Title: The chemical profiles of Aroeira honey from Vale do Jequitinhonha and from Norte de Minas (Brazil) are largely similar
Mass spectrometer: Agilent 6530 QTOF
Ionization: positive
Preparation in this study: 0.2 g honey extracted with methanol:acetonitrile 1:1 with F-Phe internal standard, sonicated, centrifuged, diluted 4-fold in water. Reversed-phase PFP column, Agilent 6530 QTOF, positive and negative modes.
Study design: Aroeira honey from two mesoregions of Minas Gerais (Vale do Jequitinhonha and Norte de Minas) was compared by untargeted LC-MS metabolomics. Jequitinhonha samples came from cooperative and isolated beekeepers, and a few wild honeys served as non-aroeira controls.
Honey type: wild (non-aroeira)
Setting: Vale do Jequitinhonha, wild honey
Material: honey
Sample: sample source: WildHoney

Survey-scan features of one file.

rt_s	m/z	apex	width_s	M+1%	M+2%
681	317.193	1.0e3	7	-	-
681	314.177	9.7e2	13	-	-
681	293.139	9.7e2	4	-	-
681	329.170	2.7e3	18	-	-
681	373.182	1.3e3	7	-	-
681	331.108	1.2e3	17	-	-
681	217.110	1.1e3	8	-	-
681	110.073	9.7e2	7	-	-
682	393.187	1.5e3	4	-	-
682	317.153	1.2e3	5	-	-
682	273.095	1.0e3	5	-	-
682	122.131	1.3e3	3	-	-
682	334.157	1.1e3	4	-	-
682	128.144	9.7e2	8	-	-
682	243.942	9.5e2	20	-	-
682	151.038	9.5e2	7	-	-
683	333.155	2.9e3	6	-	-
683	141.959	1.0e3	35	-	-
683	253.109	9.8e2	4	-	-
683	597.309	3.6e3	5	30	-
683	205.017	1.9e3	5	-	-
683	403.130	1.3e3	7	-	-
684	255.120	2.0e3	7	-	-
684	255.091	1.9e3	4	-	-
684	255.168	1.1e3	3	-	-
684	210.149	1.5e3	5	-	-
684	223.098	1.4e3	7	-	-
684	111.091	1.4e3	11	-	-
684	194.121	1.1e3	12	-	-
684	365.111	9.8e2	7	-	-
684	325.272	9.8e2	11	-	-
685	488.272	1.8e3	4	-	-
685	170.998	1.1e3	3	-	-
685	130.067	1.1e3	9	-	-
685	239.093	1.0e3	3	-	-
685	489.270	9.7e2	4	-	-
685	206.084	1.3e3	4	-	-
685	179.076	9.8e2	4	-	-
686	247.131	2.3e3	12	-	-
686	205.084	1.2e3	10	-	-
686	127.074	1.2e3	19	-	-
686	263.127	9.9e2	8	-	-
686	123.116	1.5e3	2	-	-
686	162.056	1.0e3	8	-	-
687	268.066	1.5e3	14	-	-
687	151.111	1.2e3	12	-	-
687	207.138	1.4e3	11	-	-
687	273.101	1.3e3	6	-	-
688	155.107	1.1e3	10	-	-
689	161.059	1.8e3	12	-	-
689	268.068	1.3e3	8	-	-
689	117.060	1.2e3	4	-	-
689	204.890	9.5e2	17	-	-
689	150.127	2.0e3	27	-	-
689	234.148	1.3e3	4	-	-
689	382.146	1.1e3	6	-	-
689	429.153	1.1e3	4	-	-
689	152.903	1.0e3	3	-	-
690	317.197	9.7e2	6	-	-
690	167.105	9.5e2	7	-	-
690	163.076	2.2e3	9	-	-
690	381.199	1.5e3	5	-	-
690	149.096	1.4e3	11	-	-
690	119.085	1.2e3	5	-	-
690	147.045	1.2e3	11	-	-
690	110.072	1.1e3	4	-	-
691	384.203	3.9e3	5	-	-
691	355.173	2.9e3	8	-	-
691	225.151	1.6e3	9	-	-
691	348.089	1.4e3	8	-	-
691	392.186	1.3e3	5	-	-
691	149.115	1.2e3	5	-	-
691	745.420	1.1e3	3	-	-
691	179.143	1.1e3	9	-	-
691	131.085	1.0e3	8	-	-
691	163.120	9.7e2	3	-	-
691	349.188	9.6e2	6	-	-
691	317.117	1.1e3	3	-	-
691	305.158	1.1e3	5	-	-
691	104.108	1.1e3	101	-	-
692	171.150	3.2e3	6	-	-
692	235.093	1.8e3	5	-	-
692	505.210	1.6e3	5	51	-
692	441.298	1.3e3	14	-	-
693	252.110	2.2e3	4	-	-
693	213.081	1.9e3	4	-	-
693	339.228	1.7e3	3	-	-
693	423.164	1.6e3	3	-	-
693	225.148	1.6e3	11	-	-
693	194.076	1.4e3	6	-	-
693	207.102	1.2e3	6	-	-
693	356.175	9.4e2	5	-	-
693	407.125	2.5e3	6	-	-
693	241.945	2.3e3	18	-	-
693	513.143	1.8e3	4	-	-
693	213.078	1.7e3	7	-	-
693	481.111	1.3e3	4	-	-
693	253.107	1.3e3	6	-	-
693	151.114	1.2e3	3	-	-
693	116.978	1.1e3	6	-	-
693	641.217	1.1e3	3	-	-
693	195.121	1.0e3	3	-	-
694	255.060	3.8e3	5	-	-
694	153.091	3.1e3	4	-	-
694	393.299	2.7e3	73	32	-
694	453.113	2.0e3	4	-	-
694	459.129	2.0e3	5	-	-
694	231.052	1.8e3	7	-	-
694	609.261	1.7e3	3	-	-
694	422.172	1.7e3	3	-	-
694	465.141	1.4e3	4	-	-
694	419.158	1.4e3	3	-	-
694	647.231	1.2e3	2	-	-
694	419.193	1.2e3	6	-	-
694	112.992	1.0e3	10	-	-
694	371.166	9.9e2	11	-	-
694	329.174	3.5e3	26	30	-
694	325.037	2.8e3	6	-	-
694	157.123	2.7e3	5	-	-
694	212.089	2.4e3	6	-	-
694	135.081	2.1e3	7	-	-
694	195.068	1.5e3	7	-	-
694	265.026	1.5e3	4	-	-
694	336.106	1.1e3	15	-	-
694	142.947	9.9e2	6	-	-
694	258.141	9.8e2	2	-	-
695	171.102	2.8e3	5	-	-
695	257.137	2.6e3	12	-	-
695	153.023	2.5e3	6	-	-
695	123.117	1.4e3	9	-	-
695	365.107	1.4e3	17	-	-
695	489.233	1.4e3	5	-	-
695	167.108	1.1e3	16	-	-
695	311.144	1.1e3	4	-	-
695	270.119	1.1e3	9	-	-
695	351.137	1.0e3	11	-	-
695	281.139	9.4e2	4	-	-
695	641.337	2.2e3	4	-	-
695	303.148	1.4e3	11	-	-
695	313.175	1.2e3	18	-	-
695	164.930	1.1e3	46	-	-
696	421.217	1.6e3	4	-	-
696	307.001	1.1e3	6	-	-
696	332.160	1.0e3	4	-	-
696	229.141	2.3e3	6	-	-
696	331.107	1.4e3	13	-	-
696	130.065	1.3e3	4	-	-
696	255.122	1.3e3	4	-	-
696	194.119	1.3e3	7	-	-
697	269.099	1.4e3	5	-	-
697	263.127	1.0e3	5	-	-
697	251.128	1.0e3	6	-	-
697	271.117	1.0e3	5	-	-
697	217.110	1.6e3	7	-	-
697	110.072	1.3e3	14	-	-
697	234.150	1.2e3	9	-	-
697	281.097	1.2e3	12	-	-
698	243.941	9.4e2	8	-	-
698	195.093	2.2e3	5	-	-
698	449.791	1.4e3	27	-	-
698	309.128	1.3e3	13	-	-
698	299.143	1.1e3	4	-	-
699	227.126	3.4e3	6	22	-
699	223.131	2.6e3	9	-	-
699	181.055	1.8e3	5	-	-
699	217.081	1.6e3	6	-	-
699	137.095	1.3e3	6	-	-
699	149.115	1.2e3	6	-	-
699	223.096	1.1e3	11	-	-
699	385.153	1.1e3	5	-	-
699	209.111	1.0e3	6	-	-
699	111.011	1.0e3	6	-	-
699	241.144	9.9e2	4	-	-
699	309.042	9.5e2	4	-	-
699	133.101	1.8e3	8	-	-
699	352.099	1.5e3	31	-	-
699	532.296	1.4e3	5	45	-
699	151.112	1.3e3	14	-	-
699	261.133	1.2e3	5	-	-
699	363.109	1.2e3	3	-	-
699	215.126	9.5e2	4	-	-
700	273.168	1.7e3	5	-	-
700	280.156	1.3e3	4	-	-
700	224.141	1.2e3	8	-	-
700	239.091	1.1e3	11	-	-
700	243.121	2.3e3	5	-	-
700	217.106	1.5e3	15	-	-
700	281.046	1.1e3	12	-	-
700	269.102	1.1e3	4	-	-
701	365.110	1.3e3	6	-	-
701	406.219	3.3e3	5	32	-
701	373.184	2.2e3	5	-	-
702	369.063	1.7e3	21	-	-
702	432.187	1.6e3	5	-	-
702	349.184	1.4e3	3	-	-
702	414.205	1.1e3	5	-	-
702	128.144	1.0e3	17	-	-
702	204.889	1.2e3	20	-	-
702	257.137	1.0e3	8	-	-
703	151.039	2.7e3	3	-	-
